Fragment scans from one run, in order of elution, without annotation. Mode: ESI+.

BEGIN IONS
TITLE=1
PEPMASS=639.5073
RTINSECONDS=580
142.942 3
198.129 3
200.954 5
256.145 3
294.930 3
331.249 4
357.185 3
437.197 4
636.524 5
637.430 5
637.492 15
639.507 100
END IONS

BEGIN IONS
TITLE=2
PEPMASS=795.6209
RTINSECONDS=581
150.058 3
153.014 3
160.095 3
164.925 3
200.950 5
223.084 3
226.942 4
249.150 5
250.161 4
263.132 3
281.140 3
317.200 4
439.278 3
575.404 4
689.541 4
741.582 5
775.566 3
777.534 4
777.583 8
777.631 12
778.595 4
781.622 4
791.584 7
792.499 4
792.550 5
792.612 5
793.612 39
795.615 100
END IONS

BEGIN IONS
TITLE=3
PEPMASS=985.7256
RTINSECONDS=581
200.955 6
225.106 12
226.948 6
239.127 6
291.161 8
309.149 6
319.184 8
333.208 6
386.252 6
625.502 6
715.557 29
716.507 6
725.546 6
727.557 7
728.552 7
869.658 6
935.773 7
937.733 7
953.726 6
966.660 8
967.723 7
968.740 6
981.675 20
981.732 35
982.599 13
982.709 39
983.695 100
985.727 89
END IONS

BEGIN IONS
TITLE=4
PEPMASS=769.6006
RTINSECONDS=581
158.939 4
158.967 6
164.922 5
192.111 6
201.149 4
217.118 5
226.952 51
291.164 4
294.941 8
304.833 5
349.245 5
362.927 9
363.935 5
485.295 5
601.427 5
641.502 9
698.519 5
703.524 5
708.548 4
713.535 5
751.586 13
752.632 9
756.586 4
765.547 12
766.520 11
766.575 15
767.588 62
769.592 100
END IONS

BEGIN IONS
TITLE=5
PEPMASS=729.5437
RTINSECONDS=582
107.048 12
109.103 12
158.968 23
159.120 14
226.954 17
284.215 13
345.183 12
465.238 12
555.426 17
556.426 12
557.422 100
558.437 41
598.319 12
599.431 23
613.479 13
615.474 57
616.462 36
660.526 12
667.530 13
671.568 15
681.482 12
685.424 23
686.421 24
687.462 14
697.523 15
726.499 16
726.552 24
727.563 89
END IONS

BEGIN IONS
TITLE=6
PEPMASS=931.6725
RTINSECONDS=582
173.099 10
235.134 13
249.107 12
282.139 8
291.155 9
336.176 11
557.429 16
659.501 41
660.503 12
661.482 9
729.552 9
795.616 9
796.592 8
799.598 8
866.639 10
866.680 8
911.656 11
912.662 15
914.687 9
927.686 34
928.499 8
928.689 46
929.127 10
929.221 53
929.452 9
929.559 31
929.675 100
930.113 9
END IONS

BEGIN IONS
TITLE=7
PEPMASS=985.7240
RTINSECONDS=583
200.138 7
200.949 7
216.924 6
226.953 15
234.143 6
239.130 6
282.139 6
291.155 10
319.184 6
335.171 6
365.200 7
665.480 6
671.498 6
715.570 8
717.497 7
869.576 6
915.713 8
935.719 6
965.690 8
967.741 17
969.697 7
981.628 11
981.707 34
982.596 8
982.696 40
983.384 6
983.719 83
985.716 100
END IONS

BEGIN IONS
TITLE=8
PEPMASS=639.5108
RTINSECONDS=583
95.090 6
109.099 6
150.095 5
164.923 6
187.114 6
199.143 10
200.948 8
217.160 7
225.109 5
229.092 6
242.163 5
244.139 5
254.195 7
311.202 6
316.994 6
355.167 7
637.460 12
637.497 20
639.512 100
END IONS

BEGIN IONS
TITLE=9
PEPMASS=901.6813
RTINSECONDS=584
107.068 3
158.957 4
165.087 3
216.930 4
226.949 10
239.124 5
270.969 4
301.194 4
531.417 3
593.446 3
831.624 3
850.632 3
851.670 10
852.659 3
869.667 3
880.599 3
881.653 9
882.621 4
882.685 3
883.688 4
897.523 5
897.667 16
898.662 27
899.457 5
899.654 58
899.670 63
899.822 3
901.681 100
END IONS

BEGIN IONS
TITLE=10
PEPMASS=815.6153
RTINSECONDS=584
111.080 3
164.926 3
166.924 3
183.050 3
200.949 12
226.948 5
232.914 3
268.935 4
317.220 3
336.933 6
683.543 3
699.511 4
750.603 3
755.602 3
764.598 3
764.661 3
765.615 6
766.632 4
794.629 3
795.566 8
799.611 4
811.527 7
811.621 14
812.530 5
812.639 28
813.416 4
813.599 71
815.616 100
END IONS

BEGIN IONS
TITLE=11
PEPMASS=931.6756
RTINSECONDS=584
165.086 9
200.958 9
226.949 22
249.143 8
251.119 9
267.119 7
557.424 10
558.417 8
659.439 8
659.499 20
660.497 9
717.548 7
799.605 7
881.677 7
883.693 10
911.617 7
912.672 9
913.607 9
913.703 9
914.682 10
915.629 7
927.616 14
927.709 46
928.516 8
928.608 20
928.676 43
929.227 36
929.679 100
END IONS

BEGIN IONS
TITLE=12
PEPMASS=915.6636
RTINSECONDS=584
158.966 13
225.112 11
226.949 13
233.153 12
291.161 16
301.180 10
336.924 15
391.234 10
641.485 9
659.500 10
718.540 11
741.518 14
743.503 9
743.560 19
744.503 10
744.557 16
781.576 11
802.606 18
803.585 11
851.690 10
897.625 11
911.655 24
911.702 34
912.505 13
912.619 22
912.698 44
913.446 11
913.660 100
END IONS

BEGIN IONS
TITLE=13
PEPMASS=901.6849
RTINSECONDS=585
153.043 3
193.125 3
216.917 3
226.955 6
233.146 5
235.129 3
249.112 2
299.204 2
301.213 3
547.411 2
728.578 3
729.563 2
763.547 3
785.550 3
852.687 3
853.680 3
880.633 3
881.611 5
882.575 3
882.640 8
883.671 4
897.617 9
897.677 14
898.472 3
898.666 27
899.465 6
899.663 50
901.681 100
END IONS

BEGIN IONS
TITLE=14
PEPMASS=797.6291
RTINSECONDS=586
158.964 3
226.952 5
249.149 3
282.116 4
282.148 4
317.209 3
386.239 3
421.266 3
533.396 3
680.452 3
689.509 3
731.559 3
737.570 5
777.606 14
778.587 3
778.622 5
779.488 3
779.622 9
780.640 3
781.577 8
781.609 8
782.622 3
793.564 5
793.609 7
794.604 8
795.394 4
795.623 90
797.629 100
END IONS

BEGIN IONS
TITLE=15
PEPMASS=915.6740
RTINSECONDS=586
123.040 8
158.963 9
225.113 12
226.952 25
239.124 12
251.117 19
335.174 9
416.275 9
471.298 8
659.502 15
699.535 13
715.538 9
717.515 12
718.547 9
743.545 13
801.582 20
802.568 9
849.651 9
881.612 10
896.664 9
897.636 9
898.627 8
899.693 8
911.696 37
912.591 23
912.683 39
913.445 11
913.671 100
END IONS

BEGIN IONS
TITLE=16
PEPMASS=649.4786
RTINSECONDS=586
123.018 7
164.928 6
174.951 6
182.935 6
209.104 9
229.121 6
264.215 6
264.265 41
265.276 7
282.282 7
293.200 11
311.025 6
317.245 86
318.252 24
325.231 8
340.235 6
347.138 8
347.176 16
347.202 11
365.210 53
366.208 19
621.458 6
631.406 7
631.467 11
646.510 9
647.454 24
647.536 16
649.482 100
END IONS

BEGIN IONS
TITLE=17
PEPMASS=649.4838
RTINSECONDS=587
164.923 23
200.955 7
226.951 9
252.243 7
252.273 9
253.077 7
255.126 6
264.228 8
264.265 48
265.249 6
265.279 12
282.279 6
293.200 6
317.241 75
318.167 6
318.243 17
347.203 17
348.206 8
365.207 57
366.206 9
367.207 9
583.418 7
621.464 6
631.470 12
646.503 11
646.611 6
647.468 26
649.484 100
END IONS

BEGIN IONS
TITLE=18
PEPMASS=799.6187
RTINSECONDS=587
200.955 4
216.114 3
226.955 8
235.138 3
250.146 6
263.158 3
371.206 3
439.295 3
689.501 5
691.527 3
698.519 3
731.550 3
739.559 3
740.585 3
778.567 7
778.616 8
779.525 3
779.604 4
779.660 5
780.639 7
781.621 9
782.610 5
795.607 15
796.497 7
796.614 32
797.426 6
797.634 97
799.623 100
END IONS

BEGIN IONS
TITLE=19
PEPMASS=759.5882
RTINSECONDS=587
98.084 3
102.130 4
155.067 3
158.942 4
216.918 9
217.182 3
218.915 4
226.926 4
226.948 8
249.143 4
276.209 3
303.143 4
317.207 5
333.188 3
352.909 3
559.409 3
598.421 3
697.546 4
703.474 5
703.531 3
745.503 4
755.588 6
756.545 6
756.626 8
757.417 4
757.470 4
757.569 24
759.590 100
END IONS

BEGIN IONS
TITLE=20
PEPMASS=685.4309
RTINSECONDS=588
683.527 1
685.433 100
END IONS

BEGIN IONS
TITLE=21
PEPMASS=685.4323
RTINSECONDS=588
685.432 100
END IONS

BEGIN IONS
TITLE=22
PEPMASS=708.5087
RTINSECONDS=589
164.925 7
200.955 8
383.129 7
439.202 25
440.149 7
440.192 7
441.210 7
495.261 90
496.187 9
496.262 33
497.272 7
535.383 6
551.224 9
551.326 100
552.328 47
553.346 9
607.276 5
607.387 87
608.250 7
608.386 55
609.396 10
663.453 57
664.452 40
665.428 6
665.457 7
666.452 6
705.546 16
706.539 8
END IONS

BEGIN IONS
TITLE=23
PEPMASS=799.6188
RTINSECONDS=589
136.019 4
138.104 12
158.965 4
211.001 4
211.067 4
226.951 14
228.132 4
249.143 4
317.209 5
357.362 4
421.257 4
671.502 5
672.657 5
673.512 4
685.433 9
737.546 4
779.580 6
779.635 9
781.554 6
781.614 5
782.601 5
795.540 6
795.594 10
796.619 18
797.447 8
797.604 65
797.636 73
799.627 100
END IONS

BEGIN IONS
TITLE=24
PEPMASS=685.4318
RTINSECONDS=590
685.432 100
END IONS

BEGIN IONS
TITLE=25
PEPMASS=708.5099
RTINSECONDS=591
200.949 12
218.198 5
226.958 5
336.934 4
371.104 4
383.133 4
439.196 19
440.195 5
495.262 88
496.267 25
497.273 6
551.197 4
551.323 100
552.197 4
552.327 26
553.335 13
557.423 5
607.273 7
607.390 52
608.275 5
608.402 20
609.406 9
641.496 4
663.450 45
664.442 17
665.414 4
665.465 4
705.536 13
END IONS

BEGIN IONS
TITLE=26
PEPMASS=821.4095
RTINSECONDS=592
95.085 2
121.110 2
158.154 2
158.966 4
159.118 3
162.101 2
171.118 2
226.954 7
307.193 2
685.434 100
686.434 53
687.437 11
688.446 2
703.403 3
805.592 3
817.615 3
817.650 4
818.588 5
818.661 3
819.608 10
819.649 6
END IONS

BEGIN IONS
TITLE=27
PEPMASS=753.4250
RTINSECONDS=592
187.146 2
226.950 3
249.144 3
266.175 3
495.245 3
511.219 2
551.321 3
613.548 2
615.493 14
616.353 2
616.448 3
616.506 4
617.513 3
685.304 8
685.435 100
686.445 47
686.549 2
687.457 9
726.442 2
749.492 3
749.562 5
750.602 4
751.388 2
751.571 13
753.421 2
END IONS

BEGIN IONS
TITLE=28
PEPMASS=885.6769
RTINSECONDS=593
123.042 5
158.955 10
158.967 17
221.106 5
223.105 6
225.097 5
226.953 30
265.144 5
319.191 8
352.908 4
617.476 5
685.418 20
686.410 5
751.586 5
767.606 7
815.623 7
863.704 5
867.684 12
868.693 6
881.511 7
881.582 9
881.666 17
882.487 6
882.605 21
882.665 35
883.520 12
883.681 80
885.686 100
END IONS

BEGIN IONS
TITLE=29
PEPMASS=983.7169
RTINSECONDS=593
200.952 6
226.950 44
235.122 8
282.140 6
317.199 6
319.184 9
321.161 12
322.111 7
323.144 8
323.183 26
324.172 9
455.216 6
651.450 6
685.426 12
711.545 7
851.683 7
867.652 8
911.708 7
936.765 7
965.671 8
967.698 8
979.594 7
979.732 31
980.585 9
980.716 36
981.583 11
981.709 67
983.714 100
END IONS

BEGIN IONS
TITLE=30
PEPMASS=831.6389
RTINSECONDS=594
157.076 6
166.098 8
179.102 5
216.897 5
226.927 8
226.951 16
305.164 7
317.211 6
319.194 15
320.165 6
320.201 5
402.262 5
420.888 6
455.278 6
523.365 8
558.413 11
763.332 5
811.581 6
812.622 7
813.591 8
820.049 5
827.391 8
827.573 14
827.647 23
828.630 37
829.450 7
829.630 85
831.639 100
END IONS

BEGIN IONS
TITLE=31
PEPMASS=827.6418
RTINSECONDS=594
123.037 6
158.966 7
165.049 7
165.104 6
166.100 23
217.198 6
226.928 6
226.955 9
249.148 7
267.126 6
317.201 9
319.200 7
352.917 6
420.885 13
557.429 10
616.488 6
779.570 8
779.624 9
809.610 9
810.586 6
810.654 6
823.620 28
824.447 7
824.516 12
824.588 17
824.671 23
825.482 11
825.636 100
END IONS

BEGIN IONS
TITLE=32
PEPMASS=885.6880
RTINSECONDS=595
158.965 11
217.119 3
218.924 3
225.116 3
226.131 3
226.950 17
249.153 6
270.976 3
291.160 3
296.217 3
305.176 2
307.175 3
345.196 4
425.281 3
577.411 3
673.520 4
685.436 10
775.566 5
867.687 5
868.656 5
869.702 3
881.659 10
882.505 3
882.623 9
882.676 13
883.543 8
883.678 49
885.692 100
END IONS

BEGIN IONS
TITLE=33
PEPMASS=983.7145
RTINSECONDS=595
158.966 25
226.953 38
249.149 9
277.119 8
282.135 9
317.174 10
319.189 8
319.224 8
321.168 21
323.162 17
323.187 25
626.496 8
767.586 8
850.630 8
851.645 9
867.670 12
935.729 9
936.736 13
964.658 13
965.699 19
967.735 12
979.609 12
979.712 37
979.808 13
980.649 23
980.714 35
981.522 9
981.728 100
END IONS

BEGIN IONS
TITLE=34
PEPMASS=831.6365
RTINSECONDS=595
165.079 10
166.104 5
216.920 11
218.913 6
226.954 23
249.147 8
296.224 6
317.195 6
319.136 6
319.196 15
387.239 8
388.256 11
455.314 7
523.370 10
557.399 5
771.534 11
771.578 8
772.599 10
814.623 6
827.640 25
828.435 5
828.511 7
828.560 14
828.601 18
828.654 25
829.471 8
829.628 68
831.646 100
END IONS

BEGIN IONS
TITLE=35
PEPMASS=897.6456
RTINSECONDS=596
216.927 17
226.953 30
233.116 15
275.158 9
725.566 11
727.560 39
728.527 12
769.588 9
783.586 16
784.581 11
785.573 22
786.510 9
786.615 14
850.673 10
851.678 21
852.688 16
853.702 12
880.648 10
881.609 13
881.684 14
882.642 9
893.625 9
893.685 23
894.611 14
894.691 28
895.587 18
895.686 70
897.646 100
END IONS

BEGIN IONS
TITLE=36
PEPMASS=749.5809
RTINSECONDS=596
137.975 2
158.963 6
161.142 3
167.065 2
173.113 3
200.955 4
216.930 4
226.946 3
241.099 2
249.141 3
270.974 7
603.482 2
615.459 7
615.508 4
616.498 3
677.559 3
685.358 7
685.434 31
686.442 2
687.546 3
728.372 3
730.577 3
745.548 3
746.388 3
746.555 7
747.410 5
747.552 33
749.581 100
END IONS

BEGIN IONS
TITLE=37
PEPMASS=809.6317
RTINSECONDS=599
158.966 4
166.925 4
200.959 9
226.950 9
232.906 4
271.185 4
615.466 4
672.538 4
672.598 6
672.629 5
673.454 5
673.552 11
674.537 6
685.442 7
743.550 4
790.545 4
791.607 6
793.657 5
805.525 4
805.577 5
805.627 9
806.567 4
806.615 6
807.412 5
807.520 10
807.576 31
807.619 33
809.634 100
END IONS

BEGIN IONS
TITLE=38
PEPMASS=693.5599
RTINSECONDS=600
107.085 3
153.081 3
158.962 3
176.046 2
216.925 13
218.918 3
226.896 3
226.952 23
258.914 3
290.095 3
337.233 2
368.301 3
455.302 3
635.490 3
651.622 2
656.499 3
691.342 2
691.476 7
691.550 16
693.560 100
END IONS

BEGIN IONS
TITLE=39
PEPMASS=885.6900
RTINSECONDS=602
158.969 2
175.140 1
192.112 1
216.922 1
226.947 2
233.142 1
255.200 1
378.902 1
446.902 1
709.556 1
758.582 1
775.602 1
776.573 1
815.626 1
816.675 1
853.683 1
867.677 9
868.624 1
868.692 4
869.690 1
881.605 2
881.659 3
882.514 1
882.577 1
882.643 4
883.498 1
883.673 23
885.690 100
END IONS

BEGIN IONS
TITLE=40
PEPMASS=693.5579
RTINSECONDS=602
135.010 6
158.966 18
164.068 4
190.162 4
200.962 5
216.918 13
218.922 8
226.912 7
226.949 23
256.272 4
294.945 7
323.234 6
352.019 5
437.243 5
437.282 9
438.288 5
690.491 4
690.558 6
691.492 12
691.538 10
693.557 100
END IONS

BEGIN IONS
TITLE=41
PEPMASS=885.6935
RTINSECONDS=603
107.087 1
158.966 1
167.055 1
200.948 1
226.946 3
233.151 1
249.138 1
270.966 1
317.181 1
455.316 1
592.451 1
815.653 2
816.652 1
821.653 1
853.660 1
867.589 1
867.676 9
868.626 3
868.680 4
869.700 2
881.450 1
881.660 4
881.750 2
882.542 1
882.683 5
883.534 3
883.679 19
885.692 100
END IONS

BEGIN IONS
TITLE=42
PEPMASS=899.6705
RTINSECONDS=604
200.941 9
216.918 7
218.921 10
221.114 7
226.950 35
352.891 7
362.930 7
385.227 8
386.269 8
420.879 9
725.538 9
727.461 12
727.514 13
727.573 32
728.546 17
767.603 10
768.606 7
770.577 7
785.610 25
786.598 15
833.641 7
881.669 10
895.649 20
895.705 11
896.677 17
897.653 61
897.695 60
899.669 100
END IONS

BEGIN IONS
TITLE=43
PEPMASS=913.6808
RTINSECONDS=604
149.056 7
158.965 14
226.954 45
245.147 8
251.111 10
291.155 8
294.932 7
319.190 8
455.289 9
599.433 8
607.426 10
699.483 8
797.595 8
845.541 8
867.549 8
867.657 11
867.693 14
868.700 20
869.704 9
909.633 28
909.686 33
910.643 23
910.691 37
910.740 21
911.431 8
911.591 17
911.701 78
913.684 100
END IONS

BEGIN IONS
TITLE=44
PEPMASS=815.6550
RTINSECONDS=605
105.075 4
135.003 5
153.143 5
164.926 3
176.071 3
200.951 9
226.945 9
251.126 2
270.979 3
300.055 3
336.921 3
373.094 2
408.957 3
615.468 3
753.565 3
784.570 3
797.632 5
798.464 3
798.631 4
811.403 3
811.529 4
811.636 11
812.506 3
812.655 18
813.436 3
813.533 10
813.637 41
815.650 100
END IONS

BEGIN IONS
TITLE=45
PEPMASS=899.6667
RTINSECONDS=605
113.047 6
115.083 7
218.923 8
226.951 23
352.891 8
420.858 6
701.553 9
727.556 34
728.560 17
751.556 5
767.581 9
768.610 7
785.620 24
786.542 10
786.612 16
787.574 6
830.637 7
831.631 7
879.636 6
880.645 6
882.688 9
895.458 6
895.638 12
895.704 15
896.570 10
896.692 34
897.685 66
899.677 100
END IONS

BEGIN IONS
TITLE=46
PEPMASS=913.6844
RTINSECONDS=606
95.088 10
135.080 7
158.959 9
163.054 8
226.909 7
226.948 21
264.137 7
336.921 8
430.911 8
439.296 8
782.564 8
783.484 9
799.539 11
801.618 11
854.743 8
867.622 13
867.694 27
868.701 9
895.653 8
897.607 7
897.639 7
899.696 7
909.693 27
910.506 8
910.697 56
911.473 8
911.682 66
913.682 100
END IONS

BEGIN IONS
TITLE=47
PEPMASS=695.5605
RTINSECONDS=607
153.096 6
158.962 17
200.950 10
216.924 16
218.903 11
226.910 4
226.954 30
227.961 6
275.161 5
279.156 5
286.962 5
437.300 5
438.280 6
629.487 5
692.465 7
692.536 23
692.578 28
693.443 9
693.564 56
695.559 100
END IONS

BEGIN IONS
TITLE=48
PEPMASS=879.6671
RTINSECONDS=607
124.087 5
149.140 5
158.965 5
200.955 13
216.924 6
226.957 18
232.910 7
271.991 5
301.133 5
336.924 6
353.247 7
404.890 7
709.550 7
743.506 5
767.557 7
782.600 5
809.658 6
815.636 6
829.617 5
850.616 6
860.695 8
861.696 16
863.601 5
875.623 8
875.700 10
876.623 9
877.666 38
879.679 100
END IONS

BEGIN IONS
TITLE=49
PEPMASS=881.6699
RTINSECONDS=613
135.009 6
158.957 5
200.952 10
216.143 9
226.942 11
269.996 7
270.976 15
282.151 6
336.929 15
343.221 7
362.926 7
404.911 6
694.546 7
745.537 7
815.661 7
816.665 6
842.702 6
863.668 6
867.631 8
867.685 36
868.693 7
877.648 21
878.568 6
878.621 18
878.667 25
879.497 7
879.676 94
881.660 100
END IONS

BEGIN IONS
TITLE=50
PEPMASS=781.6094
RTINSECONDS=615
133.100 3
147.098 3
174.103 2
219.140 2
231.052 3
236.244 2
282.137 2
301.012 2
712.537 3
729.592 4
751.555 3
760.546 5
777.532 3
777.575 3
778.572 9
779.525 6
779.594 13
781.613 100
END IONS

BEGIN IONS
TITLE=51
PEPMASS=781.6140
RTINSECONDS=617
158.967 2
198.123 1
216.932 2
226.960 3
235.136 2
249.156 1
250.159 6
251.126 2
282.149 5
318.232 1
350.205 2
421.233 2
643.543 2
644.496 2
645.505 2
711.528 2
712.518 2
729.553 2
749.511 2
749.598 2
760.558 2
777.570 3
777.675 2
778.536 5
778.656 2
779.350 2
779.574 8
781.614 100
END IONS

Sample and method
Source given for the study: animalia
Mass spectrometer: maXis
Preparation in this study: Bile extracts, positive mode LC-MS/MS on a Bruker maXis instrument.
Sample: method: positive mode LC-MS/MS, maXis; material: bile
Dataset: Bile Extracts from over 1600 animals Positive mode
